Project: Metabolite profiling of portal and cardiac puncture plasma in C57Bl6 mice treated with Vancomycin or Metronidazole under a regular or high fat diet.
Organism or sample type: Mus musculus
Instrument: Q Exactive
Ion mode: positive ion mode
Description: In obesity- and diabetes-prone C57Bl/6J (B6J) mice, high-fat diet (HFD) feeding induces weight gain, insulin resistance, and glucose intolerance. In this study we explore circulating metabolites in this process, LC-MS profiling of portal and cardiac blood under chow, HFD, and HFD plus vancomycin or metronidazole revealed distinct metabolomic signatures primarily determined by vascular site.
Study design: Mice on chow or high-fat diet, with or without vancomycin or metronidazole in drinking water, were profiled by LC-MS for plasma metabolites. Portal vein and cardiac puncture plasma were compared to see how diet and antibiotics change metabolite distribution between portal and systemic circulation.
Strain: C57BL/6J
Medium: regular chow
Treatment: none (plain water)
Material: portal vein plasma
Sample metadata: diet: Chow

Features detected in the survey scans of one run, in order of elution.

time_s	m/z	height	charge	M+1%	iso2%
120	140.106	4.0e5	-	-	-
120	274.076	7.8e5	-	-	-
120	300.199	5.9e5	-	-	-
120	133.085	2.0e5	-	-	-
120	342.042	4.1e5	-	-	-
120	450.045	2.0e5	-	-	-
121	713.061	1.3e6	1	12	82
121	446.051	8.2e5	-	-	-
121	499.054	5.3e5	-	-	-
121	501.051	3.7e5	-	-	-
121	283.048	2.7e5	-	-	-
121	217.055	2.5e5	-	-	-
121	503.048	2.1e5	-	-	-
121	395.045	1.6e5	-	-	-
121	338.048	1.2e6	-	-	-
121	711.064	1.1e6	-	-	-
121	340.045	9.9e5	-	-	-
121	444.054	7.1e5	-	-	-
121	336.051	6.5e5	-	-	-
121	717.055	5.8e5	-	-	-
121	709.067	5.6e5	1	14	-
121	448.048	5.1e5	-	-	-
121	497.057	4.3e5	-	-	-
121	285.045	4.3e5	-	-	-
121	177.043	3.7e5	-	-	-
121	287.042	2.9e5	-	-	-
121	391.051	2.7e5	-	-	-
121	393.048	2.6e5	-	-	-
121	442.057	2.6e5	-	-	-
121	179.040	3.7e5	-	-	-
121	719.052	2.3e5	-	-	-
122	196.125	3.0e5	-	-	-
122	212.148	2.0e5	-	-	-
122	102.127	8.3e5	1	8	-
122	143.154	3.2e5	-	-	-
124	232.153	9.4e5	-	-	-
124	167.153	3.3e5	-	-	-
124	139.122	2.9e5	-	-	-
124	256.174	4.8e5	-	-	-
124	171.185	4.4e5	-	-	-
124	130.060	4.3e5	-	-	-
125	184.985	2.1e5	-	-	-
126	460.266	3.1e5	1	36	-
126	85.039	2.2e5	-	-	-
127	86.096	3.4e5	-	-	-
127	146.979	2.6e5	-	-	-
128	240.179	2.0e5	-	-	-
130	250.986	3.0e5	-	-	-
130	393.163	1.7e5	1	30	-
133	225.998	6.6e5	1	12	-
134	136.021	1.7e5	-	-	-
135	271.152	9.1e5	1	15	-
135	296.183	3.4e5	1	20	-
135	289.162	2.3e5	1	19	-
135	206.101	2.3e5	-	-	-
135	189.075	1.8e5	-	-	-
135	294.168	1.6e5	-	-	-
135	333.188	2.9e5	1	22	-
137	255.157	2.6e6	1	14	-
137	336.235	7.5e5	1	21	-
137	372.125	7.0e5	1	15	-
137	291.178	2.4e6	1	16	-
137	313.160	6.1e5	1	17	-
137	371.121	4.6e5	-	-	-
137	112.075	2.0e5	-	-	-
137	144.981	7.2e5	-	-	-
137	146.979	5.0e5	-	-	-
137	268.152	3.6e5	-	-	-
137	405.260	2.5e5	-	-	-
137	203.090	7.8e5	1	11	-
137	234.132	3.5e5	-	-	-
137	266.137	2.8e5	1	29	-
137	380.334	2.4e5	1	23	-
137	391.147	1.9e5	1	25	-
138	199.095	1.4e6	1	9	-
138	277.162	4.2e5	1	13	-
138	259.152	2.6e6	1	12	-
138	173.080	5.9e5	-	-	-
138	155.069	4.3e5	-	-	-
138	137.059	3.7e5	-	-	-
138	195.075	2.0e5	-	-	-
139	151.075	1.6e6	1	9	-
139	123.080	1.5e6	1	9	-
139	243.121	1.5e6	1	14	-
139	241.142	1.1e6	1	13	-
139	256.225	9.4e5	1	16	-
139	410.323	7.0e5	1	31	-
139	315.131	4.9e5	1	18	-
139	172.169	3.6e5	-	-	-
139	137.095	3.5e5	-	-	-
139	150.090	3.4e5	-	-	-
139	258.204	3.3e5	-	-	-
139	373.137	2.8e5	1	29	-
139	254.210	2.6e5	-	-	-
139	159.064	2.6e5	-	-	-
139	211.168	1.9e6	1	17	-
139	273.252	1.8e6	1	13	-
139	193.158	1.5e6	1	16	-
139	357.276	1.3e6	1	27	-
139	173.116	1.2e6	1	11	-
139	155.106	8.0e5	1	11	-
139	141.090	7.6e5	-	-	-
139	175.147	7.1e5	1	13	-
139	242.210	6.8e5	-	-	-
139	95.085	4.0e5	-	-	-
139	250.176	3.4e5	-	-	-
139	261.131	3.3e5	-	-	-
139	167.106	3.1e5	-	-	-
139	205.106	3.0e5	-	-	-
139	211.132	2.9e5	-	-	-
139	109.101	2.7e5	-	-	-
139	152.070	2.4e5	-	-	-
139	119.085	1.8e5	-	-	-
139	215.163	1.6e5	-	-	-
139	263.147	1.8e6	1	16	-
139	166.085	7.9e5	-	-	-
139	197.153	6.2e5	1	18	-
139	377.168	5.8e5	1	19	-
139	131.106	5.4e5	-	-	-
139	179.142	5.3e5	-	-	-
139	259.236	5.3e5	1	14	-
139	285.129	5.0e5	-	-	-
139	225.111	4.6e5	-	-	-
139	87.080	3.7e5	-	-	-
139	73.064	3.6e5	-	-	-
139	540.231	3.6e5	1	25	-
139	559.170	3.4e5	1	17	-
139	105.090	3.2e5	-	-	-
139	161.132	2.7e5	-	-	-
139	190.143	2.6e5	-	-	-
139	240.194	2.6e5	-	-	-
139	345.142	2.4e5	-	-	-
139	224.090	2.4e5	-	-	-
139	116.106	2.2e5	-	-	-
139	300.287	2.1e5	-	-	-
139	496.205	1.9e5	-	-	-
139	81.069	1.7e5	-	-	-
139	115.075	1.7e5	-	-	-
139	229.179	1.7e5	-	-	-
139	153.090	1.1e6	1	11	-
139	246.058	9.2e5	1	10	-
139	224.184	8.6e5	1	11	-
139	363.217	7.9e5	1	21	-
139	195.101	5.8e5	1	19	-
139	248.147	5.0e5	-	-	-
139	438.376	3.9e5	1	27	-
139	452.391	3.5e5	1	26	-
139	466.407	2.2e5	-	-	-
139	154.085	2.2e5	-	-	-
139	183.137	2.0e5	-	-	-
139	346.145	1.9e5	-	-	-
139	363.152	1.7e5	-	-	-
140	615.428	2.8e6	1	35	7
140	200.163	1.7e6	1	12	-
140	279.091	5.5e5	1	25	-
140	252.215	3.2e5	-	-	-
140	217.161	3.0e5	-	-	-
140	289.246	2.9e5	-	-	-
140	191.127	2.5e5	-	-	-
140	253.053	2.3e5	-	-	-
140	287.084	1.9e5	-	-	-
140	218.153	1.8e5	-	-	-
140	230.174	6.8e5	1	13	-
140	177.090	5.7e5	-	-	-
140	308.204	5.4e5	1	17	-
140	159.101	1.8e5	-	-	-
140	302.119	8.0e5	-	-	-
140	212.163	7.6e5	1	12	-
140	232.068	3.5e5	-	-	-
140	319.126	2.4e5	-	-	-
140	370.059	2.0e5	-	-	-
140	276.179	5.7e5	-	-	-
140	424.359	3.7e5	1	28	-
140	232.131	2.1e5	-	-	-
141	186.148	8.7e5	-	-	-
141	139.075	4.6e5	-	-	-
141	274.076	1.1e6	1	10	-
141	342.064	3.8e5	-	-	-
141	198.148	5.8e5	1	13	-
141	242.173	3.6e5	1	14	-
142	452.334	8.5e5	1	31	-
142	335.234	7.7e5	-	-	-
142	216.158	5.6e5	-	-	-
142	191.106	3.4e5	1	14	-
142	429.258	4.6e5	1	28	-
142	409.283	2.4e5	-	-	-
142	169.133	1.6e5	-	-	-
142	217.055	3.7e5	-	-	-
143	203.076	3.1e5	-	-	-
143	372.259	8.6e5	-	-	-
143	174.050	3.6e5	-	-	-
143	173.070	3.2e5	-	-	-
143	128.045	2.1e5	-	-	-
143	245.151	1.8e5	-	-	-
143	361.137	2.1e6	1	19	3
143	302.230	3.5e5	-	-	-
144	212.091	2.6e5	1	15	-
144	171.148	1.3e6	1	11	-
144	357.276	7.7e5	1	29	-
144	217.190	1.6e5	-	-	-
